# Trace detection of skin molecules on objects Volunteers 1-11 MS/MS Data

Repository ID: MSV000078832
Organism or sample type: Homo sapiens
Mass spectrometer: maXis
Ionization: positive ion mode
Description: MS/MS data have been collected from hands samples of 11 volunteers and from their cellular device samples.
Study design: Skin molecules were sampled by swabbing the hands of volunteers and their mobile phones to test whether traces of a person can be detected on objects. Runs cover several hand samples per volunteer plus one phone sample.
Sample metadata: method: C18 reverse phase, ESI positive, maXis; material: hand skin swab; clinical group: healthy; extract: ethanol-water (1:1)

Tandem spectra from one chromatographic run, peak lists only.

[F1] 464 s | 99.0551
strong (>30%): 79.6105 99.0523

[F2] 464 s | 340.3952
strong (>30%): 301.2095 340.3951
medium (5-30%): 96.0862 102.0660 153.1250 169.1931 181.1179 210.1916 239.2392 241.2522 292.8531 294.7383 295.1891 295.7361 302.0767 303.3085 303.7451 309.7469 310.8504 313.7430 315.2067 317.2439 318.3891 321.2488 321.3094 338.1666 338.3422

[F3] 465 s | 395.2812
strong (>30%): 170.9955 175.0007 181.0854 182.0556 211.0686 233.2230 239.0973 303.1902 349.1825 370.1978 372.2462 373.1963 395.2762
medium (5-30%): 217.0746 281.1613 350.3393 354.2852 373.2462 393.2180

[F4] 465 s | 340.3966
strong (>30%): 93.0725 123.1236 125.0933 156.1345 195.2478 213.1949 214.8096 233.1228 239.2295 253.0480 276.7169 294.7377 295.1954 301.2057 303.2352 306.7328 312.8694 313.2072 318.2430 321.3088 327.2792 328.2478 331.2133 338.3353
medium (5-30%): 252.9752 284.0232

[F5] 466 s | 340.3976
strong (>30%): 111.0459 111.1193 135.1140 233.2261 257.2414 258.2728 275.2268 285.6949 295.1920 296.2351 303.7272 315.2202 331.7741 338.1879 338.3399 340.3999
medium (5-30%): 112.1237 301.2160 325.1813 333.2247 338.2135

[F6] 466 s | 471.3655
strong (>30%): 471.3638
medium (5-30%): 129.0548 175.1505 185.8889 193.0834 257.2797 259.1077 261.7588 269.0424 271.0229 274.1094 278.1447 297.8256 324.7081 334.9478 387.8727 399.2395 421.9468 424.2787 439.9429 440.3310 455.3435 466.2300 468.3452 469.3314 469.3745
weak (<5%): 437.1732

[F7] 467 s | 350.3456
strong (>30%): 127.1123 133.1010 149.0204 168.1364 235.0154 261.1478 293.1283 348.2540

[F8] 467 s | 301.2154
strong (>30%): 138.1408 188.1164 189.0696 205.1327 226.2147 240.2458 252.2735 254.2485 257.1968 257.2478 258.2506 259.2582 273.0239 275.2665 299.1451

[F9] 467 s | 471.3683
strong (>30%): 471.3665
medium (5-30%): 89.0568 135.0470 183.1225 211.1467 243.9407 250.1803 252.8741 256.7919 278.2675 322.8615 325.2352 331.2599 370.1826 372.8929 375.3549 401.9664 449.2190 460.2757 469.3264
weak (<5%): 242.9229

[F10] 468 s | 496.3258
strong (>30%): 251.1848 483.7148 496.3273
medium (5-30%): 84.8636 89.0624 90.9796 158.9830 213.1978 219.1160 226.9482 285.1842 313.2706 356.7866 358.2946 362.9209 381.2852 382.3034 403.3712 419.2263 430.9248 453.2452 485.8342 493.1518 494.3185 494.4954
weak (<5%): 427.3116

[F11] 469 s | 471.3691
strong (>30%): 471.3670
medium (5-30%): 133.0989 164.0993 187.0324 209.1460 215.1277 257.2129 266.2119 320.2191 336.9312 351.1964 361.3362 404.3108 406.3208 407.1511 422.3599 453.1905 463.3319 467.5368 469.3427 469.4008 469.7800
weak (<5%): 411.1257 417.1158

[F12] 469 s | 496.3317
strong (>30%): 103.8641 133.0874 185.9324 226.9464 333.2250 496.3310
medium (5-30%): 88.9517 158.9677 203.2089 221.1316 225.2557 227.0053 283.2564 349.1717 369.2382 382.2958 395.1849 395.2719 430.9168 453.1989 457.2472 481.3428 485.8389 492.4590 494.3277

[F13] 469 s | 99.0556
strong (>30%): 99.0544

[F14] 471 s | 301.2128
strong (>30%): 89.0587 240.2399 276.2610 301.2102
medium (5-30%): 109.0992 235.1377 284.1510 298.2896 299.1592 299.2349

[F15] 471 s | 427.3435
strong (>30%): 425.2834 427.3430
medium (5-30%): 135.0495 158.9681 160.1162 205.1956 220.9483 226.9520 290.7058 294.2876 295.1890 304.3068 307.8141 313.2006 336.3147 338.3354 339.3488 348.1989 350.3398 365.1947 372.2561 384.2008 387.2233 425.3943
weak (<5%): 373.2698 385.0152

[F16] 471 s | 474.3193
strong (>30%): 406.3238 472.3605 474.3184
medium (5-30%): 107.0976 135.0554 158.9757 200.9247 215.0344 217.1365 235.9772 241.2151 245.1228 257.2380 334.3335 360.3212 380.1797 397.3309 406.3669 407.3520 407.3922 408.3563 425.8497 428.1883 431.1772 463.3321 471.1651 471.3189 471.3728

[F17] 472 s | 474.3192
strong (>30%): 407.3289 474.3169
medium (5-30%): 241.0237 243.9380 269.8492 273.1032 293.1765 352.8236 360.3289 383.1366 387.3643 397.3369 406.3290 406.9428 407.4645 407.8862 408.3280 410.6866 431.1691 448.2507 455.3655 463.3280 471.3034 471.3729 471.4070 472.1587 472.2988 472.3707

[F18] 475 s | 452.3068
strong (>30%): 452.3011
medium (5-30%): 115.9123 151.0987 164.1145 213.0121 257.9311 279.2605 326.1938 329.2072 331.2131 359.1801 381.2932 383.3465 413.2617 434.3752 441.3168 441.8141 450.3299

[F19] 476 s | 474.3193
strong (>30%): 155.1024 200.9639 226.9512 351.1886 352.2180 360.3213 406.3227 406.3806 463.3272 472.2659 474.3130
medium (5-30%): 124.1143 218.1426 272.9417 345.2468 348.8184 361.3372 362.3289 365.2550 373.1233 387.3323 407.3340 427.2046 431.1642 471.3112 471.3558 471.3725 472.3654

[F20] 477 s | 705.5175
strong (>30%): 705.5140
medium (5-30%): 330.2218
weak (<5%): 103.0730 133.0827 226.8913 229.0835 250.9075 276.8228 301.2195 321.2054 390.3325 401.3326 431.9368 539.1199 554.9071 557.1159 573.1816 597.1542 597.8883 627.8964 630.4357 657.3384 658.5342 676.9202 681.8346 688.8375 702.4792 702.5499

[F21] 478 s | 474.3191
strong (>30%): 254.0866 317.2786 321.2195 327.2431 360.3188 361.3298 397.3222 406.3287 432.2798 474.3159
medium (5-30%): 133.9237 163.9182 189.1652 191.0298 237.1024 357.1546 389.1858 403.0115 407.3322 407.8692 408.3466 413.3825 433.3431 463.3270 469.9561 472.7153

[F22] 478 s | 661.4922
strong (>30%): 661.4859
weak (<5%): 207.1057 218.9187 226.9552 252.8897 275.1152 275.1607 277.1848 283.1824 295.1714 305.2124 367.2760 406.3270 435.1667 463.1942 496.9482 604.1290 626.6707 630.4703 641.7390 641.7768 642.0510 644.9348 650.0411 650.3302 657.9399 658.4349 659.4070

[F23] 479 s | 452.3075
strong (>30%): 141.1255 158.9654 172.1497 250.1866 271.1540 307.1650 309.1725 315.1850 341.8627 372.8545 382.2956 383.2217 432.1188 437.2148 450.3242

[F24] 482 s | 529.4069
strong (>30%): 529.4077
medium (5-30%): 95.0825 151.1134 240.8537 247.3042 256.0373 289.1480 366.0769 384.4065 442.3035 449.3374 463.6660 486.2599 510.0964 524.7677 527.4547
weak (<5%): 107.9679 250.1680 263.1220 272.1114 348.6516 394.2524 460.2889 510.3884 518.1822 519.0382 524.1528 524.6401

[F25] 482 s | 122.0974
strong (>30%): 103.9554 122.0948

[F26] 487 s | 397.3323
strong (>30%): 397.3273
weak (<5%): 175.0370 190.9526 235.1400 244.0395 248.1141 263.2986 273.2468 315.2973 316.9239 324.9799 336.3281 346.2297 352.3143 352.3517 353.1286 354.2882 359.3260 374.2067 379.3295 379.4302 380.3761 382.8549 386.6664 392.1964 392.7086 395.0019 395.1679

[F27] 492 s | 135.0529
strong (>30%): 115.9725 135.0546
medium (5-30%): 120.0646

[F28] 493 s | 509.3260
strong (>30%): 509.3260
medium (5-30%): 108.0774 133.0827 134.0916 146.0972 158.9629 210.1220 226.9502 245.1848 254.1566 258.8933 295.1955 327.2325 351.2110 377.1450 406.3326 442.8722 507.3148

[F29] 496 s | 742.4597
strong (>30%): 708.4595 708.9636 709.4687
medium (5-30%): 166.0871 210.1131 211.1147 211.2332 226.9519 336.2628 364.2139 366.8909 385.3655 406.3277 410.2704 449.2774 540.7368 642.4230 664.9164 676.4435 708.8046 709.8111 709.9755 726.8095 738.6535 738.9570 739.4700 739.9553 740.9579

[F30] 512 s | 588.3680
strong (>30%): 554.3749 554.8690
medium (5-30%): 157.1201 158.9628 186.8880 226.9481 249.1149 279.1373 321.1233 322.2256 327.2180 383.2799 423.3082 470.3573 487.3388 488.3219 522.8370 532.8438 547.9016 554.7383 555.3838 555.7834 565.0539 565.8626 584.8875 585.7006 585.8884 586.4421

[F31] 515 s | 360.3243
strong (>30%): 83.8955 90.9753 158.9622 158.9808 226.9494 360.3265
medium (5-30%): 227.1375 290.1266 305.1404 306.1626 341.3305 358.3744

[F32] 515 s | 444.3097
strong (>30%): 444.3061
medium (5-30%): 90.9741 128.0945 133.0807 135.1143 155.0978 195.0593 239.9228 242.9234 243.9474 378.2706 385.3591 399.2286 400.2426 403.3522 423.3666 441.3134 442.2957 442.3292
weak (<5%): 349.8676 441.7104

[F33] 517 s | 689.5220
strong (>30%): 689.5162
weak (<5%): 99.0760 117.0927 198.9106 226.9507 237.2185 267.0914 309.2629 338.3374 381.1991 389.2364 398.8098 418.8510 422.8945 430.2555 446.2639 512.7847 557.5471 593.9935 657.9392 677.1055 685.6101 685.9240 685.9945 686.3034 687.1201 687.4486 687.7824

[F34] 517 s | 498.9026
strong (>30%): 226.9524 466.3185 466.8121 496.3066
medium (5-30%): 85.1000 158.9641 162.9366 184.8883 185.8886 227.8326 245.8045 259.0305 298.9623 331.2268 357.8687 362.9227 362.9547 429.2948 438.3043 458.3823 464.5302 466.5600 467.3508 467.3895 468.3256 495.8532 496.8103 496.8546

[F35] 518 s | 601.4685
strong (>30%): 601.4647
medium (5-30%): 263.1266 302.2217 597.8988 599.4186
weak (<5%): 158.9631 170.1256 218.8632 226.9562 262.1841 263.0995 294.9669 327.2832 329.2363 379.2960 414.9092 425.3655 459.2228 463.8759 531.4958 564.3742 568.3596 568.8765 578.3652 596.7079 598.4031 598.4825 598.8963

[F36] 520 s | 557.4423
strong (>30%): 557.4384
medium (5-30%): 158.9629 197.1289 218.9217 220.9362 226.9447 239.9406 258.9604 288.9278 320.8526 352.8963 408.2952 413.2856 434.8806 552.4594 553.8807 554.3799 554.8679 555.3709 555.8678
weak (<5%): 157.1227 222.1499 438.8422 488.8328 523.2783 544.4435 550.8758 553.5304

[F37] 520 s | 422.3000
strong (>30%): 235.1313 374.2980 376.2994 422.2970
medium (5-30%): 158.9629 211.1495 226.9541 350.3430 353.7986 357.1472 365.1409 376.3496 405.3347 420.3141
weak (<5%): 328.2730

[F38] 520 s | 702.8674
strong (>30%): 180.8687 226.9528 293.1963 363.2697 430.9138 633.4203 664.9324
medium (5-30%): 158.9578 230.9233 247.8327 267.1665 294.9391 298.3681 330.2362 341.8001 367.1237 401.1771 434.9055 561.4147 564.3923 568.8851 570.8792 612.1039 638.4107 669.4171 685.7142 688.6651 699.9638

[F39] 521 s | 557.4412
strong (>30%): 557.4401
medium (5-30%): 172.0921 333.1482 364.9469 414.2280 553.8972 554.3947
weak (<5%): 218.9156 274.1849 288.9344 291.1666 305.1741 348.2463 352.8945 368.2599 391.3702 398.0439 406.3282 425.8857 473.1476 491.3069 496.4295 497.3605 512.4519 526.7459 554.8673 555.3143 555.3846

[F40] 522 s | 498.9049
strong (>30%): 158.9622 226.9541
medium (5-30%): 90.9747 156.9844 159.9626 184.8871 227.9652 243.9440 270.8792 294.9395 342.3008 362.9270 388.8490 415.2656 430.9499 433.3189 434.3214 467.2789 496.3196 497.3703
weak (<5%): 363.2322

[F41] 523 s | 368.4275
strong (>30%): 368.4264
medium (5-30%): 123.0421 144.1040 205.1272 224.1973 247.1071 299.2004 302.2147 329.1929 331.2928 343.8775 365.0008 366.3661

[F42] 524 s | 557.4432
strong (>30%): 557.4375
medium (5-30%): 140.9555 201.8728 216.9265 228.9902 294.9564 298.2755 301.1264 341.0506 352.8867 365.2362 381.2969 406.3327 418.9211 533.6755 551.6887 553.8721 554.3667 554.8742 555.3784 555.5587
weak (<5%): 226.9543 378.3279 394.3261 421.2650 524.8448 537.4820 555.1229

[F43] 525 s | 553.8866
strong (>30%): 95.0865 158.9655 177.1091 200.9550 215.0605 220.1212 226.9453 272.0620 284.9090 298.3546 302.2111 313.1581 350.8869 352.9128 360.3230 365.1146 366.8458 388.3470 463.5500 512.9344 527.9523 537.4589 543.1452 550.6245 551.6436 552.2448 552.3306 552.3680

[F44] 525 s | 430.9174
strong (>30%): 158.9609 226.9502
medium (5-30%): 90.9780 98.0570 106.9491 150.0976 158.9826 198.1903 222.2236 226.9781 227.9585 229.1758 230.9894 239.9248 250.1829 294.9454 295.0854 309.3327 317.2462 318.9026 338.3441 354.6814 360.3221 362.9215 383.3454 388.3068 429.2410 429.3710

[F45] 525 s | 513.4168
strong (>30%): 513.4098
medium (5-30%): 118.1020 158.9676 161.1567 178.8758 195.9984 205.0952 226.0796 226.9451 235.1339 242.9236 243.9401 250.1835 270.8947 311.9302 334.0923 342.3070 366.8981 406.1312 409.6539 447.4114 447.8953 488.6603 510.3509 510.8407 511.2498 511.2858 511.8076

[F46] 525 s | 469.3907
strong (>30%): 469.3853
medium (5-30%): 128.1051 129.9849 135.0467 187.8405 197.9776 204.9813 268.9472 336.9302 338.2531 348.3164 360.3145 369.3518 402.3125 417.1877 422.3545 427.3024 464.4485 466.8476 467.2086 467.3052
weak (<5%): 164.9585 464.1528 464.1871 464.4142 464.8901 466.3321 467.4623

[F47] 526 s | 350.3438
strong (>30%): 95.0805 111.1169 142.1572 223.2357 240.1590 252.2224 269.9135 284.1132 321.3029 333.3128 348.1457

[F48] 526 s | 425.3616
strong (>30%): 425.3586
medium (5-30%): 135.0560 154.0709 154.9683 177.0478 233.0616 256.7594 270.8488 288.9239 323.7691 324.3312 334.3068 357.1766 360.3258 365.1934 377.3218 395.7177 408.2301 412.8159 419.8201 423.3021
weak (<5%): 154.2018 313.1714

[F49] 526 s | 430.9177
strong (>30%): 90.9767 158.9622 226.9515 429.3715
medium (5-30%): 121.0621 149.1271 152.1564 159.1057 176.1176 176.9712 184.1168 198.9893 201.1413 203.9321 213.0088 227.0378 227.9555 278.8978 294.9363 296.9438 336.3357 362.9248 388.3150 403.3228 428.3049 428.3358 428.7347 429.1260

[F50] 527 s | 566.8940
strong (>30%): 90.9768 109.1010 158.9655 158.9903 162.9468 226.9525 248.9515 350.3187 362.9337 430.9043 430.9336 498.9191 521.4005 564.4011 564.4862
medium (5-30%): 135.0491 216.9162 265.9713 277.2561 291.1190 294.9559 316.7896 406.3320 423.2464 431.9098 434.3536 501.3335 564.3680

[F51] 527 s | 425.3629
strong (>30%): 423.3095 425.3575
medium (5-30%): 205.1866 218.9185 301.1846 304.3268 313.1435 315.2057 319.2618 330.1889 348.1571 377.2178 382.2562 387.2340 411.3629 422.2936
weak (<5%): 421.1500
